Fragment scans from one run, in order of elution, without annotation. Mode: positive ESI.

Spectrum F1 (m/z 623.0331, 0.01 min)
# Mass|abundance
623.0300|1.00
602.0150|0.17
558.0113|0.16
557.1774|0.12
541.0057|0.10
540.0049|0.63
494.0092|0.13
477.9900|0.32
475.9976|0.12
457.9839|0.09
455.9881|0.25
415.9903|0.09
393.9724|0.22
351.9548|0.18
333.9445|0.09
311.9522|0.13

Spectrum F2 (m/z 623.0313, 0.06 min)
# Mass|abundance
623.0351|1.00
584.5901|0.18
559.0236|0.14
558.0133|0.32
541.0133|0.18
540.0066|0.95
457.9871|0.13
415.9841|0.16
414.9478|0.20
411.9816|0.18
373.9650|0.19
351.9649|0.28
313.9842|0.17
312.7842|0.16
306.8711|0.19
290.9230|0.21
269.9317|0.13
228.9765|0.20

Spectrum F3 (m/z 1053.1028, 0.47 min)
# Mass|abundance
924.0183|0.05
923.0128|0.16
922.0076|1.00
541.1586|0.07
220.0388|0.13
147.1367|0.06
132.1036|0.14

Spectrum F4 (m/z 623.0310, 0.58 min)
# Mass|abundance
623.0326|1.00
591.3667|0.16
558.0150|0.28
551.4257|0.16
540.0055|0.65
519.9959|0.16
479.0012|0.14
477.9939|0.44
476.0841|0.16
475.9945|0.20
455.9830|0.33
415.9685|0.31
393.9833|0.14
367.9996|0.19
351.9679|0.14
312.0532|0.16
269.9342|0.17
211.0590|0.16

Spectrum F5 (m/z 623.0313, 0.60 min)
# Mass|abundance
623.0286|1.00
559.0351|0.19
558.0272|0.23
546.3776|0.17
541.0003|0.30
540.0075|0.77
478.9872|0.19
477.9941|0.41
475.9981|0.28
455.9832|0.24
435.9709|0.22
333.2201|0.18
331.9570|0.26
311.9388|0.17
306.0846|0.24
268.0021|0.17
216.0842|0.16
159.0408|0.18

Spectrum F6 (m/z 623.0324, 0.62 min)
# Mass|abundance
623.0290|0.80
558.0147|0.53
540.0054|1.00
477.9848|0.44
475.9912|0.51
455.9871|0.69
415.9686|0.36
395.9660|0.19
384.1742|0.22
374.9637|0.33
350.0203|0.24
333.9389|0.36
331.9581|0.19
291.0500|0.21
267.1033|0.21
152.0647|0.23
110.0726|0.24
108.9887|0.21

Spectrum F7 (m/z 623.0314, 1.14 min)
# Mass|abundance
623.0343|1.00
541.0076|0.15
540.0073|0.76
477.9854|0.33
476.9956|0.15
475.9981|0.16
393.9727|0.29
393.8028|0.17
386.8399|0.14
373.9626|0.17
305.9663|0.14
286.1317|0.13
283.0967|0.13
229.1178|0.14
209.0884|0.13
183.0097|0.14
146.0079|0.13
103.9942|0.16

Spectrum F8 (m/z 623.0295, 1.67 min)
# Mass|abundance
623.0356|0.76
566.8054|0.20
558.0126|0.20
541.9958|0.19
541.0013|0.25
540.0068|1.00
477.9848|0.26
455.9888|0.39
453.7894|0.19
393.9746|0.40
391.9748|0.20
373.9574|0.19
311.9462|0.35
249.0554|0.19
247.9930|0.21
244.9286|0.19
125.9883|0.19
73.1005|0.22

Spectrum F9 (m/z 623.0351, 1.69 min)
# Mass|abundance
623.0377|1.00
612.2183|0.18
558.0167|0.24
542.0145|0.24
540.0081|0.67
478.9804|0.19
477.9882|0.62
475.9867|0.28
455.9856|0.31
431.4012|0.19
415.9733|0.26
413.9755|0.25
394.9717|0.18
393.9696|0.51
391.9592|0.22
351.9550|0.24
200.9404|0.18
125.9891|0.19

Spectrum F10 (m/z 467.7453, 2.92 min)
# Mass|abundance
456.2586|0.19
453.2938|0.19
402.1701|0.16
286.1757|1.00
270.1868|0.18
228.1740|0.16
226.1185|0.18
203.1119|0.21
198.1335|0.23
197.1291|0.38
189.0864|0.24
187.1125|0.16
177.9466|0.15
173.1304|0.27
169.1333|0.32
167.0815|0.17
86.0998|0.15
84.0833|0.37

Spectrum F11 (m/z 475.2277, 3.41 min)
# Mass|abundance
307.1219|0.15
262.1251|0.13
256.1764|0.15
247.0767|0.22
230.1557|0.26
230.1240|0.19
229.1546|1.00
223.9987|0.14
219.0818|0.17
218.1532|0.16
217.0852|0.22
216.1110|0.16
206.1299|0.13
171.0788|0.24
165.0581|0.16
136.0756|0.13
129.0658|0.22
125.0707|0.15

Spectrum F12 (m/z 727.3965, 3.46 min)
# Mass|abundance
727.3950|0.17
640.8152|0.15
610.3104|0.17
537.7831|0.15
524.2202|0.15
515.2864|0.23
514.2869|1.00
511.3113|0.15
480.7582|0.15
466.2552|0.15
397.2131|0.30
380.1987|0.15
369.2129|0.22
323.2839|0.15
284.1277|0.51
214.1604|0.14
201.1202|0.16
171.1139|0.15

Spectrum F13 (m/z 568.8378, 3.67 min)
# Mass|abundance
554.2209|0.14
511.2800|0.14
386.2342|0.15
350.1580|0.14
350.1147|0.34
339.2004|0.29
320.1927|0.16
295.1151|0.15
232.1198|0.20
230.1120|1.00
213.0892|0.23
183.1496|0.14
173.1246|0.16
162.0379|0.15
160.0427|0.57
159.0683|0.19
86.1007|0.16
84.0829|0.15

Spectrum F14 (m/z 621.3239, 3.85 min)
# Mass|abundance
558.0131|0.42
540.0085|1.00
508.2419|0.28
486.2837|0.49
477.9817|0.27
405.2047|0.34
303.1185|0.33
263.1497|0.28
263.1008|0.35
245.1379|0.26
233.0935|0.40
217.1332|0.33
213.1246|0.40
207.1272|0.26
201.1167|0.25
169.9200|0.25
120.0810|0.31
86.1005|0.29

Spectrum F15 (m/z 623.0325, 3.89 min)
# Mass|abundance
623.0330|0.82
541.0065|0.24
540.0071|1.00
477.9922|0.34
475.9943|0.24
413.9749|0.23
393.9769|0.24
351.2079|0.22
332.9519|0.21
285.9537|0.22
277.0823|0.21
270.9849|0.22
248.1152|0.29
217.1339|0.28
208.9736|0.26
136.0873|0.22
123.9971|0.22
120.0841|0.35

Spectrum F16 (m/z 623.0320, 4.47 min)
# Mass|abundance
623.0303|1.00
587.7764|0.20
559.0244|0.49
558.0152|0.37
541.0059|0.25
540.0067|0.83
475.9993|0.29
455.9875|0.22
435.0254|0.20
415.9748|0.27
395.9578|0.24
290.9279|0.27
270.9816|0.20
166.0888|0.20
146.0033|0.22
136.0770|0.41
130.0614|0.23
122.9986|0.20

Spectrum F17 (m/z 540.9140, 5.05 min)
# Mass|abundance
540.9122|0.39
538.9136|0.17
444.9250|0.19
382.0372|0.37
381.0322|0.66
380.0336|0.26
379.0344|0.92
355.9483|0.24
354.9854|0.20
354.9464|1.00
352.9485|0.59
289.9914|0.10
211.0755|0.17
210.0690|0.24
202.9538|0.24
200.9543|0.11
153.0004|0.17
82.0700|0.09

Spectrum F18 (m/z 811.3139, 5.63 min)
# Mass|abundance
677.1700|0.02
485.0829|0.02
428.1407|0.04
427.1363|0.07
427.0683|0.02
426.1386|0.32
425.7555|0.02
425.2160|0.02
425.1367|1.00
425.0708|0.03
411.1653|0.05
410.1680|0.07
410.1261|0.02
409.1602|0.21
393.2429|0.03
362.1281|0.02
283.1135|0.02
192.2476|0.03

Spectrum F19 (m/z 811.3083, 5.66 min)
# Mass|abundance
428.1367|0.03
427.1404|0.10
426.1406|0.24
426.0936|0.02
425.1357|1.00
425.0801|0.02
410.1656|0.03
409.1620|0.12

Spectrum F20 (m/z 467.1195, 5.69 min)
# Mass|abundance
464.3641|0.08
410.1671|0.33
409.2069|0.12
409.1628|1.00
408.1396|0.08
392.2933|0.10
371.2135|0.08
297.0166|0.09
247.1014|0.13
237.1208|0.09
224.0848|0.08
213.1318|0.11
184.0923|0.09
180.1009|0.10
175.0365|0.13
154.1282|0.11
130.9969|0.09
123.1176|0.11

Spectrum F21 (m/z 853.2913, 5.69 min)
# Mass|abundance
792.8614|0.10
549.7512|0.14
478.7727|0.14
467.2428|0.10
467.1418|0.16
467.1053|0.17
464.1071|0.10
463.0927|0.20
411.1637|0.12
410.1641|0.14
409.2206|0.11
409.1624|1.00
387.1760|0.13
357.2082|0.10
325.1701|0.10
139.0011|0.14
134.0403|0.16
131.0038|0.15

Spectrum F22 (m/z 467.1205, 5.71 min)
# Mass|abundance
417.7088|0.14
410.1638|0.13
409.1633|1.00
399.2415|0.10
355.8122|0.11
321.8380|0.10
321.0184|0.13
319.1264|0.14
300.8798|0.12
296.1472|0.11
280.0514|0.12
264.0370|0.11
248.2027|0.12
239.0594|0.11
202.1099|0.10
175.1075|0.11
141.1019|0.10
140.1025|0.12

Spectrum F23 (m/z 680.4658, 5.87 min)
# Mass|abundance
680.4606|1.00
664.2133|0.42
608.3193|0.36
560.0535|0.41
533.1058|0.36
528.8505|0.35
454.1919|0.36
409.1590|0.62
386.1212|0.36
367.9582|0.40
351.2117|0.43
295.1563|0.34
285.1040|0.43
241.0184|0.41
218.1352|0.36
166.9790|0.36
136.0734|0.36
125.0775|0.45

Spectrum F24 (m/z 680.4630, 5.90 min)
# Mass|abundance
680.4633|1.00
563.0018|0.49
497.0911|0.51
487.1034|0.69
487.0025|0.53
484.2341|0.57
472.9926|0.57
439.2019|0.62
438.2027|0.82
395.1373|0.65
355.0702|0.50
343.9847|0.64
310.2266|0.50
299.0380|0.48
294.1665|0.50
265.2464|0.52
99.9895|0.49
84.1011|0.59

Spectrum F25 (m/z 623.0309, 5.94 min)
# Mass|abundance
623.0334|0.80
558.0151|0.72
540.0091|1.00
477.9894|0.43
455.9932|0.30
453.1942|0.26
431.2441|0.25
415.9731|0.38
393.9698|0.43
391.1567|0.24
349.6784|0.26
331.9559|0.29
321.2002|0.23
289.9417|0.25
245.9500|0.25
212.9637|0.25
179.1048|0.24
95.0530|0.27

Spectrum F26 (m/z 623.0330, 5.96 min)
# Mass|abundance
623.0348|1.00
558.0176|0.42
540.0953|0.27
540.0081|0.32
477.9880|0.64
475.9872|0.20
455.9854|0.57
453.2601|0.24
442.7334|0.22
415.9658|0.28
415.0602|0.20
393.9607|0.47
371.9719|0.22
351.9553|0.23
291.9376|0.28
270.0039|0.38
245.9375|0.20
191.1166|0.21

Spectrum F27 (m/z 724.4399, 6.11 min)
# Mass|abundance
629.3348|0.07
605.5620|0.07
573.1124|0.07
562.1912|0.08
556.3198|0.07
471.1789|0.07
439.2015|0.15
438.1965|0.34
437.6663|0.08
437.1922|1.00
436.2577|0.08
407.1608|0.07
385.0048|0.09
377.0197|0.08
347.2036|0.08
249.2029|0.08
211.0477|0.09
200.9967|0.07

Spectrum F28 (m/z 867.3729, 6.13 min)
# Mass|abundance
455.1676|0.11
454.1707|0.26
453.1679|1.00
453.0918|0.02
451.9875|0.02
439.1997|0.02
438.1971|0.03
437.1916|0.12
436.7811|0.02
431.3104|0.02
428.0305|0.02
419.0714|0.03
281.7875|0.02
247.1768|0.03
244.1360|0.02
234.9681|0.02
217.0473|0.03
151.0127|0.02

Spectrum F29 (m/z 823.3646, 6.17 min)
# Mass|abundance
730.2460|0.06
604.3689|0.08
497.2065|0.06
449.7292|0.08
439.1986|0.16
438.1928|0.37
437.2726|0.07
437.1943|1.00
383.0376|0.07
335.2299|0.08
325.0020|0.08
271.0895|0.06
260.9647|0.08
186.0801|0.06
184.1005|0.06
141.0737|0.07
106.9667|0.08
86.1017|0.07

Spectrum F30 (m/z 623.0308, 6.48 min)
# Mass|abundance
623.0289|0.60
558.0073|0.30
542.0233|0.16
540.9976|0.25
540.0067|1.00
493.1500|0.19
457.9930|0.19
456.0002|0.19
431.2109|0.16
411.9731|0.20
401.1304|0.16
393.9755|0.22
377.2664|0.18
353.1998|0.16
327.1771|0.16
252.2779|0.16
161.1333|0.20
92.0632|0.18

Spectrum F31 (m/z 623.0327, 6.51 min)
# Mass|abundance
623.0309|0.76
558.0099|0.62
541.0023|0.53
540.0686|0.33
540.0066|1.00
475.9774|0.36
457.9859|0.39
434.2712|0.30
416.0370|0.29
395.9678|0.30
309.9505|0.30
306.2726|0.33
284.0342|0.44
265.0103|0.32
221.8441|0.41
149.0235|0.30
146.9849|0.32
121.0685|0.32

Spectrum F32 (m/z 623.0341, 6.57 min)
# Mass|abundance
623.0331|1.00
560.0110|0.19
558.0287|0.23
540.0062|0.51
539.2135|0.29
527.1192|0.19
498.2500|0.19
497.9870|0.19
483.2375|0.17
477.9957|0.33
397.2821|0.18
353.9568|0.21
336.9500|0.17
290.9441|0.18
289.9475|0.18
185.9473|0.18
146.9849|0.20
123.0119|0.22

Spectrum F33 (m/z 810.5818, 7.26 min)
# Mass|abundance
647.4797|0.13
592.2228|0.15
527.2922|0.15
526.2957|0.19
504.3055|0.15
430.6784|0.15
291.2319|0.14
289.2639|0.17
273.2143|0.18
248.1369|0.18
235.1263|0.15
219.1166|0.13
215.0573|0.14
185.0807|0.17
184.0733|1.00
177.1145|0.15
131.0743|0.14
89.0594|0.17

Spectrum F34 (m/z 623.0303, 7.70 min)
# Mass|abundance
623.0329|1.00
620.4344|0.50
619.4570|0.47
581.9302|0.28
540.0653|0.52
540.0049|1.00
477.9930|0.30
475.9819|0.46
367.2946|0.27
331.9636|0.34
329.9587|0.55
321.2413|0.47
310.3175|0.32
289.9438|0.44
279.2203|0.28
243.9401|0.29
235.1385|0.33
224.0194|0.34

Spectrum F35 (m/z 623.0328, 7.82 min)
# Mass|abundance
623.0282|0.50
620.4297|0.32
619.4350|0.32
599.2529|0.24
558.0042|0.34
540.0069|1.00
477.9867|0.46
453.0609|0.21
324.9981|0.22
322.2478|0.32
321.2372|0.31
311.9373|0.22
264.2678|0.28
222.8932|0.22
204.0658|0.23
184.0772|0.28
157.0939|0.25
85.0370|0.24

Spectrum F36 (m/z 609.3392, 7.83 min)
# Mass|abundance
609.3418|1.00
547.3820|0.09
532.3256|0.09
512.2786|0.10
459.3834|0.09
425.4515|0.09
342.3131|0.08
296.9724|0.09
251.1270|0.09
185.0776|0.10
184.0733|0.16
175.1208|0.10
163.0162|0.09
106.0497|0.10
104.1078|0.13
104.0323|0.09
83.0870|0.10
81.0737|0.10

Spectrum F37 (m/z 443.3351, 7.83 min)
# Mass|abundance
443.3380|1.00
344.7964|0.16
340.3148|0.10
338.3416|0.11
310.0342|0.10
284.2688|0.19
283.2610|0.26
240.0010|0.10
197.0985|0.10
184.0709|0.17
177.1045|0.12
149.1351|0.12
133.1031|0.13
124.0281|0.14
110.0988|0.15
103.0962|0.14
102.0893|0.12
85.0646|0.11

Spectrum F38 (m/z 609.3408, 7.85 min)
# Mass|abundance
609.3387|1.00
607.5790|0.12
590.4666|0.09
473.8449|0.08
467.3564|0.10
426.3992|0.09
388.1745|0.08
343.2590|0.08
263.1722|0.08
250.1860|0.13
215.1275|0.10
199.1438|0.09
185.0728|0.08
184.0979|0.10
184.0730|0.23
173.0149|0.08
111.1179|0.12
107.0489|0.09

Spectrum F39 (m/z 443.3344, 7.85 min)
# Mass|abundance
443.3377|1.00
440.4074|0.11
341.1996|0.16
340.3159|0.23
325.3174|0.14
311.2920|0.15
303.2327|0.11
301.2974|0.13
283.2642|0.23
264.2626|0.11
239.1210|0.16
214.0966|0.18
206.0700|0.16
195.0999|0.19
177.1707|0.14
159.0835|0.15
144.1334|0.15
97.0635|0.12

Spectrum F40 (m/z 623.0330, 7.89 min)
# Mass|abundance
623.0302|1.00
605.4538|0.42
558.0184|0.54
540.0031|0.65
529.5861|0.44
507.9591|0.47
415.9723|0.45
395.9634|0.43
357.0355|0.46
353.9585|0.39
310.1249|0.41
269.1585|0.40
264.2734|0.41
263.9626|0.40
256.1031|0.42
222.8902|0.39
206.9668|0.40
128.1100|0.41

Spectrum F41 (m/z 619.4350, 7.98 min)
# Mass|abundance
619.4384|0.91
544.1821|0.46
540.0045|1.00
533.2430|0.43
477.9804|0.68
416.9658|0.46
415.9800|0.48
413.9801|0.43
351.9577|0.38
287.1582|0.45
282.2751|0.41
261.9288|0.40
258.1176|0.52
253.9351|0.38
243.1553|0.39
177.0912|0.38
135.0896|0.45
93.0769|0.43

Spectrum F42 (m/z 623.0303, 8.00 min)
# Mass|abundance
623.0309|1.00
558.0184|0.75
539.9987|0.80
491.2976|0.54
477.9995|0.57
455.9894|0.62
413.9736|0.35
393.9825|0.36
377.9771|0.35
338.2426|0.33
331.9622|0.39
290.9262|0.34
282.2946|0.34
265.2680|0.36
264.2661|0.93
197.0453|0.54
186.1586|0.33
144.0641|0.35

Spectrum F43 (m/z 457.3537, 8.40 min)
# Mass|abundance
457.3506|1.00
439.3376|0.13
399.3375|0.10
394.3638|0.09
393.3342|0.10
382.3520|0.18
378.3167|0.11
371.3522|0.11
332.9848|0.09
324.2896|0.13
313.2010|0.14
255.2930|0.10
214.0823|0.13
185.1244|0.15
156.0793|0.12
122.1163|0.16
119.0821|0.10
110.1083|0.10

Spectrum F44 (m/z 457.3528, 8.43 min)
# Mass|abundance
457.3488|1.00
392.3350|0.17
258.0093|0.16
256.0080|0.20
217.1235|0.21
216.1025|0.18
214.0851|0.25
211.0912|0.16
197.0847|0.17
168.0875|0.36
157.0841|0.20
156.0817|0.17
148.0763|0.19
146.0619|0.21
145.1003|0.17
144.0848|0.41
130.0706|0.16
86.1092|0.18

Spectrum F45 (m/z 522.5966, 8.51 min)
# Mass|abundance
522.5963|1.00
520.9531|0.08
520.4270|0.07
425.4555|0.09
425.3899|0.08
394.3120|0.08
384.3541|0.06
383.3520|0.08
371.2023|0.07
314.1815|0.06
308.1364|0.07
270.3169|0.07
264.2748|0.09
244.8725|0.06
234.0973|0.08
184.0733|0.08
159.8063|0.08
155.0123|0.14

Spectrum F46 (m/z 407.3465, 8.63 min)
# Mass|abundance
405.3537|0.11
377.3091|0.08
333.3255|0.11
313.2113|0.10
265.2727|0.09
264.2730|0.40
240.0995|0.08
191.1826|0.10
185.0856|0.11
184.0733|1.00
166.0606|0.08
162.0531|0.09
135.1150|0.12
125.0685|0.11
111.1221|0.09
108.9950|0.09
90.9793|0.08
86.0980|0.12

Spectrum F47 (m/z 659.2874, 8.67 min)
# Mass|abundance
659.2881|1.00
639.3060|0.08
638.3220|0.08
630.6262|0.05
583.2417|0.11
582.2455|0.09
528.3884|0.05
519.4071|0.05
500.5002|0.04
465.4530|0.05
411.1331|0.06
381.3159|0.05
337.0155|0.05
297.1276|0.06
225.1187|0.04
144.0641|0.04
126.0708|0.05
125.0618|0.05

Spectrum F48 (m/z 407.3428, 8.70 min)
# Mass|abundance
407.3429|1.00
405.2776|0.06
393.2823|0.05
305.0179|0.05
264.2656|0.17
214.2507|0.06
196.1284|0.08
185.0808|0.06
184.0749|0.39
182.0866|0.08
150.0537|0.06
147.0065|0.06
125.0796|0.05
125.0037|0.18
104.1098|0.06
98.9842|0.05
94.8979|0.08
82.0664|0.06

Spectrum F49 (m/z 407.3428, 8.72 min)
# Mass|abundance
407.3420|1.00
405.1702|0.06
384.7395|0.07
381.0521|0.06
368.3977|0.06
300.2011|0.06
265.2717|0.14
264.2691|0.40
201.0615|0.05
195.1359|0.07
186.0801|0.06
186.0340|0.07
185.0766|0.06
184.0739|0.35
153.0198|0.07
126.0062|0.07
125.0005|0.08
97.1023|0.08

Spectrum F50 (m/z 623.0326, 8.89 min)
# Mass|abundance
620.5084|0.20
589.0053|0.20
541.0532|0.18
540.0074|0.27
478.9876|0.22
477.9833|0.22
475.9829|0.25
441.2871|0.17
340.3517|0.20
282.2822|0.18
265.2728|0.31
264.2682|1.00
250.2518|0.17
237.1484|0.17
186.0827|0.18
184.0738|0.36
99.1227|0.17
97.0282|0.25

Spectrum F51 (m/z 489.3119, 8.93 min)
# Mass|abundance
489.3102|1.00
487.3607|0.07
448.3225|0.11
370.3491|0.08
307.1117|0.07
233.0433|0.12
225.0891|0.06
215.1422|0.09
215.0518|0.08
214.1171|0.08
170.0186|0.06
155.0206|0.07
139.0764|0.09
125.0997|0.07
120.0819|0.09
111.0803|0.07
109.1030|0.10
89.0707|0.09

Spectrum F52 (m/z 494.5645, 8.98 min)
# Mass|abundance
494.5650|1.00
441.2214|0.09
419.2335|0.09
343.2217|0.09
339.2487|0.10
307.9548|0.09
307.1098|0.11
243.2823|0.10
242.2809|0.14
236.1148|0.08
235.0877|0.09
205.1064|0.14
184.9590|0.11
184.0734|0.10
137.0674|0.11
95.0955|0.10
80.0548|0.10
72.0826|0.11

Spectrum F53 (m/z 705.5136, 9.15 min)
# Mass|abundance
705.5168|1.00
703.4974|0.16
608.3925|0.12
605.5546|0.21
565.5654|0.11
519.1170|0.13
381.2850|0.13
349.2957|0.11
340.3006|0.14
339.2929|0.15
336.2242|0.13
307.8714|0.11
284.1849|0.11
265.2562|0.15
204.0944|0.13
186.0801|0.12
184.0752|0.57
116.0795|0.12

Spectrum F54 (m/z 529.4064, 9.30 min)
# Mass|abundance
529.4086|1.00
526.5264|0.11
515.4050|0.11
511.1772|0.13
489.3923|0.11
303.2986|0.11
302.9007|0.10
284.9967|0.14
264.2769|0.11
251.1208|0.11
245.1247|0.13
214.1403|0.12
195.1000|0.15
184.1087|0.15
171.0985|0.12
162.0482|0.12
120.0819|0.12
106.9688|0.12

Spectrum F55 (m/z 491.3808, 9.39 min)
# Mass|abundance
489.4890|0.80
474.9448|0.94
471.3732|0.84
449.3019|0.73
417.2016|0.81
369.1412|0.71
351.2527|0.94
349.1732|0.80
336.2454|0.77
313.2698|0.75
283.2538|0.81
270.3178|0.67
198.8690|0.93
191.1414|0.90
185.0107|0.73
161.0199|0.67
127.0751|0.68
96.9226|1.00

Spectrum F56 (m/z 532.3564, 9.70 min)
# Mass|abundance
532.3597|1.00
530.3420|0.34
529.3965|0.42
485.4295|0.39
384.3812|0.30
274.1487|0.33
263.1369|0.45
237.9883|0.32
227.0887|0.38
210.1190|0.30
193.0867|0.29
177.1113|0.32
174.1464|0.29
166.0957|0.46
152.9954|0.30
133.0861|0.30
89.0614|0.36
85.1050|0.35

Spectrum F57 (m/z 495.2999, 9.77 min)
# Mass|abundance
495.2999|1.00
493.5378|0.03
385.0439|0.02
371.3864|0.02
364.7924|0.02
363.2013|0.02
296.8320|0.02
283.2643|0.02
270.3138|0.03
268.2692|0.02
256.2656|0.02
254.2806|0.02
243.2795|0.02
243.1214|0.02
186.8185|0.02
148.1270|0.02
97.1066|0.02
87.0469|0.02

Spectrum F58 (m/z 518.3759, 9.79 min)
# Mass|abundance
516.3607|0.13
515.3550|0.13
515.3156|0.22
474.3261|0.10
473.3112|0.20
418.2617|0.13
417.2489|0.50
362.1951|0.30
361.1939|1.00
349.1194|0.10
312.3240|0.10
305.1324|0.36
281.2938|0.15
270.3158|0.24
249.0680|0.17
207.2245|0.11
207.1243|0.11
149.0308|0.11

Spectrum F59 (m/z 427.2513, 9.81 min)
# Mass|abundance
427.2532|0.19
345.1676|0.15
265.0742|0.16
263.0557|0.14
247.0603|0.20
229.0032|0.41
216.9967|0.15
214.9855|0.37
214.0059|0.17
211.9915|0.13
210.9925|0.35
198.9912|0.23
197.0109|0.24
196.9787|0.30
194.9980|0.55
180.9796|0.46
179.0017|1.00
164.9868|0.75

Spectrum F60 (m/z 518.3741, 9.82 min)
# Mass|abundance
516.3633|0.34
515.3513|0.49
504.5194|0.21
476.5047|0.22
453.4204|0.28
429.2520|0.19
417.2502|0.29
412.2903|0.25
406.1420|0.24
399.0148|0.20
361.1933|1.00
330.8726|0.22
329.1645|0.23
306.1313|0.19
305.1738|0.20
305.1332|0.25
155.0896|0.21
108.0857|0.20

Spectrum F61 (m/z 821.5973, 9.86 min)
# Mass|abundance
821.5929|0.82
818.6696|0.06
707.5436|0.06
667.4975|0.05
634.5695|0.06
538.1721|0.06
491.4534|0.07
338.2950|0.05
305.9823|0.24
214.0622|0.05
185.0774|0.10
184.0738|1.00
178.1143|0.05
172.0440|0.07
164.0817|0.05
127.9463|0.07
104.1090|0.12
98.9870|0.06

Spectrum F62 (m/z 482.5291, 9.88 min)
# Mass|abundance
482.5321|1.00
480.5497|0.10
480.4980|0.11
464.5125|0.15
425.3745|0.12
352.3867|0.10
327.1671|0.11
298.1353|0.11
283.1510|0.10
282.3221|0.19
256.2584|0.10
254.2834|0.17
235.1300|0.09
230.2632|0.10
193.1283|0.09
144.0990|0.10
98.0985|0.10
97.1068|0.12

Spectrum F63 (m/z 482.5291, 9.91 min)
# Mass|abundance
482.5308|1.00
480.5456|0.15
480.5150|0.15
464.5115|0.13
451.3625|0.09
377.3558|0.09
373.1893|0.09
280.3114|0.09
258.2841|0.14
255.2891|0.37
254.3157|0.10
254.2853|0.27
240.2661|0.11
176.9910|0.11
156.1339|0.09
133.1033|0.11
124.1279|0.12
109.1031|0.09

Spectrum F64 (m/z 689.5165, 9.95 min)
# Mass|abundance
689.5187|1.00
687.6498|0.10
687.5956|0.11
687.4752|0.08
686.4467|0.15
597.3042|0.07
549.5983|0.08
451.3455|0.07
447.2920|0.08
360.2019|0.07
339.3057|0.08
287.3203|0.07
203.1273|0.07
202.0776|0.07
184.0773|0.07
133.0849|0.07
89.0604|0.07
87.0432|0.08

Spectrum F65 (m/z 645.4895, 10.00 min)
# Mass|abundance
645.4918|1.00
643.5418|0.04
630.5995|0.04
565.2966|0.05
534.9061|0.05
487.3448|0.05
341.2950|0.05
283.2708|0.04
282.2965|0.04
264.2672|0.13
255.1625|0.05
250.2488|0.05
231.2350|0.05
219.8412|0.04
195.2164|0.04
171.1062|0.05
157.1189|0.05
101.1177|0.07

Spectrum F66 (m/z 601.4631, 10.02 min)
# Mass|abundance
601.4639|1.00
586.5775|0.05
448.2890|0.07
404.3503|0.05
375.2201|0.05
373.8001|0.05
284.3092|0.06
264.2441|0.05
263.1724|0.05
233.1800|0.05
209.1405|0.06
208.1126|0.06
200.1354|0.05
177.1629|0.06
177.1163|0.06
166.0966|0.06
133.0855|0.07
77.8929|0.05

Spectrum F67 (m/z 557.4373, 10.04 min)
# Mass|abundance
557.4392|1.00
554.8724|0.08
554.5587|0.11
513.4224|0.07
491.1354|0.08
402.2504|0.10
390.2140|0.08
383.2519|0.09
369.0841|0.07
299.3203|0.08
298.3204|0.10
292.1724|0.08
273.3101|0.08
265.2681|0.10
256.2594|0.08
163.0392|0.09
137.0770|0.09
87.0432|0.11

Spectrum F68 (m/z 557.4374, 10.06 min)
# Mass|abundance
557.4385|1.00
555.4087|0.04
515.3234|0.07
514.3474|0.05
462.4042|0.04
457.2993|0.05
445.2377|0.04
328.9374|0.04
309.2887|0.06
301.2935|0.05
284.2784|0.05
282.1408|0.04
267.2799|0.05
262.2568|0.05
243.2226|0.05
219.1724|0.05
162.0529|0.06
117.0924|0.04

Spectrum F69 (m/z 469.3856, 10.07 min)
# Mass|abundance
469.3849|1.00
467.7928|0.12
466.5599|0.14
399.3087|0.12
384.0453|0.15
380.4233|0.13
378.1393|0.13
369.3502|0.13
282.3145|0.12
272.2130|0.10
254.2834|0.11
240.2686|0.13
219.1665|0.11
212.2331|0.11
172.1346|0.14
172.1135|0.21
116.0536|0.13
110.1059|0.14

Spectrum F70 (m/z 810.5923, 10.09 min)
# Mass|abundance
810.5888|0.59
808.5723|0.15
807.5634|0.18
807.5215|0.15
751.4315|0.15
529.3064|0.13
391.3289|0.13
233.1713|0.23
215.1414|0.13
207.9916|0.20
186.1271|0.27
185.0750|0.19
184.0741|1.00
175.1345|0.16
157.1086|0.14
146.9846|0.16
117.0908|0.22
115.0748|0.13

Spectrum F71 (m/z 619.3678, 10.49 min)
# Mass|abundance
619.3708|1.00
617.4779|0.17
612.0358|0.20
559.5185|0.23
539.9979|0.36
478.0165|0.20
455.9938|0.25
454.3865|0.17
349.9683|0.20
282.2821|0.28
280.2114|0.20
269.9974|0.18
269.1293|0.21
264.2684|0.27
252.2680|0.32
221.2226|0.18
95.0917|0.21
53.0490|0.18

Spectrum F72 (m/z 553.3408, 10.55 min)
# Mass|abundance
551.6271|0.39
550.6283|0.58
498.2812|0.32
497.2780|1.00
442.2163|0.15
441.2146|0.15
311.3024|0.10
300.2848|0.11
298.3055|0.11
282.3116|0.18
282.2813|0.27
281.2936|0.11
271.1581|0.12
270.3110|0.13
264.2687|0.13
252.1012|0.12
144.1453|0.13
110.0935|0.11

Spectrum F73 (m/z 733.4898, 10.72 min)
# Mass|abundance
733.4868|0.19
731.5173|0.12
730.9983|0.11
730.4874|0.15
699.9905|0.11
697.4841|0.11
674.6536|0.11
616.4912|0.22
615.4956|0.34
575.6086|0.11
536.2910|0.11
519.2397|0.14
287.1887|0.13
206.1397|0.14
184.0726|1.00
157.1250|0.29
156.1363|0.12
87.0450|0.11

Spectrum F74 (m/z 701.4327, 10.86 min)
# Mass|abundance
701.4312|0.86
699.6556|0.05
699.4293|0.05
698.5625|0.05
698.4654|0.05
648.3776|0.05
642.5225|0.05
612.9380|0.05
605.5397|0.06
604.5953|0.05
265.2707|0.08
264.3254|0.06
264.2646|0.05
252.2661|0.05
220.1632|0.05
200.1189|0.05
184.0746|1.00
86.1004|0.08

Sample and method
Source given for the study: Homo sapiens
MS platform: maXis
Study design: Cystic fibrosis bacterial and fungal isolates were grown in artificial sputum medium in plate format and profiled by LC-MS/MS. The design is a collection of isolates with blanks and mixed-culture controls, not a designed comparison.
Preparation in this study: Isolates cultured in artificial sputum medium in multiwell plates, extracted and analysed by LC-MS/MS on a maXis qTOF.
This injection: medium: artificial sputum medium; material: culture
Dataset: CF Strains ASM Media
Keywords: Cystic Fibrosis, isolates, pathogen
